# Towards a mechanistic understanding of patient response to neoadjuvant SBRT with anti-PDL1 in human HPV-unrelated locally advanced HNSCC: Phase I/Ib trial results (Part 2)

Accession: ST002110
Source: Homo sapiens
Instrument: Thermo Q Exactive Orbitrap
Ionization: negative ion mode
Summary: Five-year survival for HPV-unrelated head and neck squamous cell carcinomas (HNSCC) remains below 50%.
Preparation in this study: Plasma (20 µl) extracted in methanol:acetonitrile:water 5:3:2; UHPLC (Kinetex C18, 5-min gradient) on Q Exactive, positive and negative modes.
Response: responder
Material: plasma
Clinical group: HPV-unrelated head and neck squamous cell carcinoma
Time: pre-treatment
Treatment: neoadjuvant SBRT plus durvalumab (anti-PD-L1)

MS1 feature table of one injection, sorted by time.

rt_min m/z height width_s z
3.46 127.016 3.5e4 3 -
3.46 149.082 3.4e4 8 -
3.46 215.104 3.3e4 3 -
3.46 161.022 3.2e4 3 -
3.46 221.046 2.8e4 7 -
3.46 181.015 2.8e4 6 -
3.46 198.065 2.8e4 16 -
3.46 192.052 2.6e4 3 -
3.46 182.023 2.6e4 4 -
3.46 203.068 2.6e4 4 -
3.46 254.043 2.4e4 2 -
3.47 236.032 2.4e4 2 -
3.49 583.256 1.6e5 2 1
3.49 107.036 1.2e5 40 -
3.49 311.168 4.5e4 8 -
3.49 129.045 3.8e4 24 -
3.49 158.911 3.7e4 2 -
3.49 221.121 3.6e4 3 -
3.49 112.986 3.5e4 6 -
3.49 157.027 3.3e4 5 -
3.49 164.057 3.1e4 7 -
3.49 291.111 2.9e4 7 -
3.49 279.075 2.8e4 10 -
3.49 268.059 2.7e4 3 -
3.49 214.092 2.6e4 4 -
3.49 131.024 2.5e4 3 -
3.50 365.265 1.3e5 2 -
3.50 159.938 3.6e4 2 -
3.51 186.030 3.8e4 5 -
3.51 278.080 3.2e4 14 -
3.51 136.998 3.1e4 13 -
3.51 143.043 2.7e4 4 -
3.52 205.026 2.9e4 4 -
3.53 246.053 6.2e4 36 -
3.53 224.032 4.8e4 39 -
3.53 247.048 3.9e4 17 -
3.53 228.064 3.4e4 5 -
3.53 188.033 3.3e4 10 -
3.53 194.021 3.2e4 9 -
3.53 199.045 3.1e4 3 -
3.53 265.096 2.9e4 2 -
3.53 181.015 2.8e4 3 -
3.53 197.070 2.8e4 4 -
3.54 198.061 3.6e4 36 -
3.55 230.068 4.0e4 40 -
3.55 210.065 4.9e4 40 -
3.56 174.066 4.0e4 16 -
3.56 325.184 4.0e4 9 -
3.56 277.059 3.0e4 5 -
3.57 367.261 4.6e4 8 -
3.57 534.409 3.3e4 10 -
3.57 380.714 2.6e4 3 -
3.58 509.361 6.1e4 15 -
3.58 253.809 4.1e4 42 -
3.58 170.071 3.1e4 22 -
3.58 225.089 2.0e5 37 -
3.58 134.893 1.6e5 2 -
3.58 134.058 1.6e5 36 -
3.58 199.073 1.5e5 47 -
3.58 146.071 1.4e5 36 -
3.58 252.100 1.3e5 36 -
3.58 150.066 1.2e5 37 -
3.58 174.077 1.2e5 37 -
3.58 96.055 1.1e5 37 -
3.58 135.066 9.9e4 41 -
3.58 134.071 9.9e4 52 -
3.58 214.073 9.6e4 47 -
3.58 189.077 8.1e4 36 -
3.58 84.008 8.0e4 41 -
3.58 162.066 7.8e4 49 -
3.58 227.104 7.2e4 23 -
3.58 226.084 6.8e4 18 -
3.58 162.077 6.7e4 18 -
3.58 179.056 6.2e4 49 -
3.58 158.071 5.9e4 49 -
3.58 266.116 5.2e4 36 -
3.58 216.088 4.9e4 16 -
3.58 279.111 4.5e4 15 -
3.58 151.061 4.2e4 20 -
3.58 278.116 4.0e4 11 -
3.58 113.034 3.5e4 30 -
3.58 804.575 3.3e4 4 -
3.58 291.111 3.1e4 8 -
3.58 826.561 3.1e4 6 -
3.58 112.987 3.0e4 4 -
3.58 816.574 3.0e4 3 -
3.58 172.014 2.6e4 2 -
3.58 289.096 2.5e4 3 -
3.59 161.082 1.4e5 36 -
3.59 237.089 1.3e5 36 -
3.59 212.093 9.9e4 37 -
3.59 176.057 9.5e4 41 -
3.59 185.082 9.0e4 36 -
3.59 148.062 8.2e4 38 -
3.59 177.077 7.6e4 38 -
3.59 205.072 6.8e4 38 -
3.59 201.089 6.7e4 37 -
3.59 212.068 6.2e4 36 -
3.59 191.057 5.8e4 44 -
3.59 251.105 4.2e4 19 -
3.59 204.088 4.1e4 42 -
3.59 124.998 3.5e4 15 -
3.59 818.591 3.2e4 3 -
3.59 114.018 2.8e4 6 -
3.59 175.049 2.4e4 3 -
3.60 200.093 1.3e5 34 -
3.60 187.073 8.8e4 37 -
3.60 187.036 8.0e4 45 -
3.60 276.100 3.7e4 10 -
3.60 192.052 3.5e4 12 -
3.60 152.009 2.6e4 6 -
3.60 277.095 3.9e4 35 -
3.60 157.027 3.8e4 8 -
3.60 168.056 2.8e4 4 -
3.61 253.048 2.6e4 6 -
3.61 108.032 2.4e4 3 -
3.64 148.070 3.2e4 13 -
3.64 122.071 2.3e4 2 -
3.64 214.109 2.2e4 3 -
3.65 84.027 1.1e5 40 -
3.65 138.066 9.6e4 37 -
3.66 816.574 2.9e4 3 -
3.66 136.890 2.9e4 2 -
3.67 93.027 1.1e5 33 -
3.67 253.084 4.7e4 37 -
3.67 100.003 3.4e4 4 -
3.67 178.049 3.3e4 41 -
3.67 226.061 3.1e4 5 -
3.67 235.061 2.9e4 3 -
3.67 91.005 2.7e4 8 -
3.67 116.011 2.7e4 7 -
3.68 157.014 2.3e5 46 -
3.68 180.031 2.2e5 37 -
3.68 169.038 2.2e5 39 -
3.68 185.046 2.1e5 45 -
3.68 158.010 2.1e5 42 -
3.68 183.030 2.1e5 39 -
3.68 154.027 2.0e5 36 -
3.68 223.073 1.9e5 40 -
3.68 146.022 1.8e5 45 -
3.68 114.008 1.8e5 7 -
3.68 185.057 1.8e5 46 -
3.68 194.046 1.8e5 37 -
3.68 175.025 1.8e5 49 -
3.68 169.015 1.8e5 40 -
3.68 207.042 1.8e5 40 -
3.68 155.023 1.8e5 39 -
3.68 221.058 1.8e5 36 -
3.68 225.052 1.7e5 37 -
3.68 212.057 1.7e5 36 -
3.68 160.062 1.7e5 49 -
3.68 199.037 1.7e5 46 -
3.68 131.011 1.7e5 50 -
3.68 148.014 1.6e5 46 -
3.68 129.032 1.6e5 40 -
3.68 190.036 1.5e5 49 -
3.68 171.041 1.5e5 46 -
3.68 181.051 1.5e5 39 -
3.68 227.068 1.5e5 46 -
3.68 187.062 1.5e5 37 -
3.68 208.062 1.5e5 19 -
3.68 161.009 1.5e5 49 -
3.68 222.053 1.4e5 15 -
3.68 236.069 1.4e5 39 -
3.68 160.051 1.4e5 40 -
3.68 210.078 1.4e5 49 -
3.68 211.037 1.3e5 39 -
3.68 183.067 1.3e5 42 -
3.68 193.026 1.3e5 39 -
3.68 135.019 1.3e5 48 -
3.68 210.041 1.3e5 40 -
3.68 183.054 1.3e5 40 -
3.68 197.046 1.2e5 37 -
3.68 189.041 1.2e5 42 -
3.68 196.026 1.2e5 37 -
3.68 160.014 1.2e5 41 -
3.68 177.041 1.2e5 47 -
3.68 165.020 1.2e5 5 -
3.68 202.036 1.1e5 49 -
3.68 162.030 1.1e5 50 -
3.68 192.031 1.1e5 34 -
3.68 185.033 1.1e5 39 -
3.68 223.037 1.1e5 36 -
3.68 173.033 1.1e5 42 -
3.68 145.027 1.1e5 37 -
3.68 206.046 1.0e5 37 -
3.68 239.068 1.0e5 39 -
3.68 224.068 1.0e5 36 -
3.68 171.050 1.0e5 38 -
3.68 201.052 9.8e4 43 -
3.68 170.010 9.7e4 40 -
3.68 181.026 9.7e4 36 -
3.68 250.084 9.6e4 38 -
3.68 235.073 9.5e4 36 -
3.68 187.025 9.5e4 6 -
3.68 237.053 9.4e4 38 -
3.68 168.043 9.2e4 33 -
3.68 158.022 9.0e4 45 -
3.68 238.084 9.0e4 39 -
3.68 154.040 8.7e4 39 -
3.68 204.052 8.6e4 46 -
3.68 215.068 8.6e4 6 -
3.68 115.029 8.5e4 40 -
3.68 123.006 8.2e4 45 -
3.68 170.035 8.2e4 4 -
3.68 200.021 8.0e4 6 -
3.68 224.057 8.0e4 39 -
3.68 252.064 8.0e4 39 -
3.68 208.037 7.8e4 36 -
3.68 199.062 7.8e4 36 -
3.68 188.020 7.7e4 46 -
3.68 173.057 7.6e4 38 -
3.68 248.069 7.6e4 40 -
3.68 123.038 7.6e4 45 -
3.68 229.047 7.5e4 37 -
3.68 118.015 7.4e4 45 -
3.68 185.021 7.3e4 36 -
3.68 196.050 7.2e4 36 -
3.68 222.042 6.9e4 9 -
3.68 179.035 6.8e4 10 -
3.68 172.051 6.7e4 49 -
3.68 219.042 6.4e4 35 -
3.68 251.069 6.2e4 4 -
3.68 194.034 6.2e4 37 -
3.68 171.018 5.9e4 48 -
3.68 241.084 5.9e4 40 -
3.68 197.034 5.6e4 39 -
3.68 153.019 5.5e4 4 -
3.68 203.057 5.5e4 33 -
3.68 208.026 5.4e4 39 -
3.68 250.048 5.4e4 37 -
3.68 212.045 5.3e4 33 -
3.68 261.064 5.3e4 15 -
3.68 247.073 5.3e4 15 -
3.68 184.038 5.2e4 22 -
3.68 195.067 5.2e4 41 -
3.68 220.062 5.2e4 4 -
3.68 249.089 5.2e4 15 -
3.68 179.023 5.1e4 36 -
3.68 266.080 5.1e4 7 -
3.68 195.030 5.0e4 39 -
3.68 199.025 5.0e4 15 -
3.68 241.048 4.9e4 40 -
3.68 198.053 4.9e4 14 -
3.68 181.039 4.7e4 6 -
3.68 243.063 4.7e4 6 -
3.68 232.037 4.7e4 38 -
3.68 208.050 4.6e4 36 -
3.68 117.008 4.6e4 40 -
3.68 263.080 4.6e4 10 -
3.68 226.048 4.6e4 14 -
3.68 227.032 4.6e4 36 -
3.68 199.049 4.5e4 36 -
3.68 127.016 4.4e4 3 -
3.68 117.044 4.3e4 45 -
3.68 198.029 4.2e4 39 -
3.68 197.065 4.2e4 5 -
3.68 211.062 4.2e4 9 -
3.68 187.045 4.1e4 43 -
3.68 235.037 4.1e4 39 -
3.68 260.069 4.1e4 15 -
3.68 185.010 4.0e4 15 -
3.68 193.039 4.0e4 39 -
3.68 122.011 4.0e4 15 -
3.68 226.036 4.0e4 42 -
3.68 181.015 4.0e4 8 -
3.68 195.054 3.9e4 9 -
3.68 249.053 3.8e4 40 -
3.68 249.064 3.8e4 37 -
3.68 236.057 3.7e4 4 -
3.68 126.008 3.7e4 15 -
3.68 133.022 3.5e4 8 -
3.68 279.075 3.5e4 5 -
3.68 96.031 3.3e4 7 -
3.68 213.041 3.3e4 3 -
3.68 193.051 3.3e4 2 -
3.68 162.017 3.2e4 13 -
3.68 255.063 3.2e4 8 -
3.68 162.053 3.2e4 34 -
3.68 186.030 3.2e4 5 -
3.68 197.070 3.1e4 7 -
3.68 215.057 3.1e4 6 -
3.68 238.073 3.1e4 4 -
3.68 224.045 3.0e4 3 -
3.68 194.021 2.8e4 5 -
3.68 191.020 2.8e4 3 -
3.68 178.036 2.7e4 3 -
3.68 106.027 5.4e4 3 -
3.68 217.047 4.4e4 17 -
3.68 122.022 3.7e4 15 -
3.68 209.046 3.6e4 9 -
3.68 278.079 3.0e4 3 -
3.68 199.081 2.7e4 7 -
3.69 150.017 3.7e4 46 -
3.69 137.009 3.5e4 8 -
3.69 228.064 3.5e4 7 -
3.69 133.003 3.1e4 14 -
3.70 203.068 2.3e4 3 -
3.71 445.372 4.1e4 3 -
3.71 127.016 3.3e4 3 -
3.71 189.060 2.4e4 2 -
3.71 254.043 2.4e4 2 -
3.71 319.241 6.7e4 3 -
3.71 184.050 4.9e4 36 -
3.72 329.270 2.3e5 3 1
3.72 613.559 8.1e4 4 1
3.73 254.116 1.9e4 3 -
3.74 379.252 2.3e5 4 1
3.75 792.532 2.3e4 2 -
3.76 116.034 5.7e4 3 -
3.76 130.956 3.1e4 3 -
3.77 747.566 2.3e5 2 1
3.77 519.390 2.2e5 2 1
3.77 844.608 2.2e5 2 1
3.77 826.561 1.9e5 3 1
3.77 102.955 1.7e5 2 -
3.77 830.592 1.5e5 3 1
3.77 88.003 1.5e5 3 -
3.77 101.023 1.5e5 30 -
3.77 154.946 1.3e5 6 -
3.77 134.046 1.3e5 2 -
3.77 554.302 1.2e5 2 -
3.77 842.590 1.1e5 2 1
3.77 351.203 1.0e5 2 -
3.77 452.278 8.8e4 2 -
3.77 552.331 8.5e4 3 1
3.77 854.592 6.8e4 3 1
3.77 866.591 6.5e4 2 1
3.77 538.315 6.4e4 2 -
3.77 864.576 5.8e4 2 1
3.77 104.952 5.8e4 2 -
3.77 602.346 5.6e4 3 -
3.77 365.218 5.2e4 2 -
3.77 588.331 5.2e4 2 -
3.77 759.566 4.9e4 2 -
3.77 857.675 4.9e4 3 1
3.77 478.294 4.8e4 2 -
3.77 92.927 4.6e4 2 -
3.77 789.613 4.5e4 2 -
3.77 351.252 4.4e4 1 -
3.77 869.675 3.9e4 2 1
3.77 843.660 3.7e4 2 -
3.77 766.540 3.7e4 3 1
3.77 750.544 3.7e4 3 -
3.77 102.018 3.5e4 3 -
3.77 775.597 3.4e4 2 -
3.77 480.309 3.2e4 2 -
3.77 850.561 3.2e4 3 1
3.77 852.575 3.2e4 3 -
3.77 305.198 3.2e4 3 -
3.77 722.513 3.2e4 3 -
3.77 540.366 3.2e4 2 -
3.77 787.598 3.2e4 2 -
3.77 855.659 2.9e4 2 -
3.77 219.087 2.4e4 6 -
3.77 788.546 2.4e4 2 -
3.77 173.081 2.3e5 2 -
3.77 343.995 1.5e5 4 -
3.77 115.002 1.3e5 3 -
3.77 142.974 1.1e5 1 -
3.77 868.607 9.2e4 2 1
3.77 137.034 7.7e4 3 -
3.77 871.691 7.3e4 2 1
3.77 132.867 6.7e4 2 -
3.77 885.550 6.2e4 3 1
3.77 156.944 6.0e4 2 -
3.77 135.970 5.8e4 2 -
3.77 554.347 4.9e4 4 -
3.77 101.932 4.5e4 2 -
3.77 137.023 4.3e4 3 -
3.77 232.974 4.1e4 2 -
3.77 134.864 4.0e4 2 -
3.77 140.045 4.0e4 3 -
3.77 130.943 3.9e4 1 -
3.77 232.924 3.7e4 2 -
3.77 275.055 3.7e4 3 -
3.77 215.092 2.9e4 3 -
3.77 745.551 2.8e4 2 -
3.77 861.550 2.7e4 2 -
3.77 174.886 2.4e4 3 -
3.77 231.087 1.5e4 6 -
3.78 135.066 2.3e5 1 -
3.78 148.062 2.3e5 2 -
3.78 163.061 2.2e5 2 -
3.78 186.078 2.1e5 2 -
3.78 108.055 2.0e5 2 -
3.78 148.050 1.9e5 2 -
3.78 150.066 1.9e5 2 -
3.78 162.077 1.9e5 1 -
3.78 72.992 1.8e5 3 -
3.78 146.071 1.8e5 3 -
3.78 134.071 1.8e5 2 -
3.78 213.089 1.6e5 2 -
3.78 96.055 1.6e5 2 -
3.78 215.105 1.6e5 1 -
3.78 159.938 1.6e5 2 -
3.78 138.066 1.6e5 2 -
3.78 201.025 1.6e5 2 -
3.78 100.003 1.6e5 2 -
3.78 149.082 1.5e5 1 -
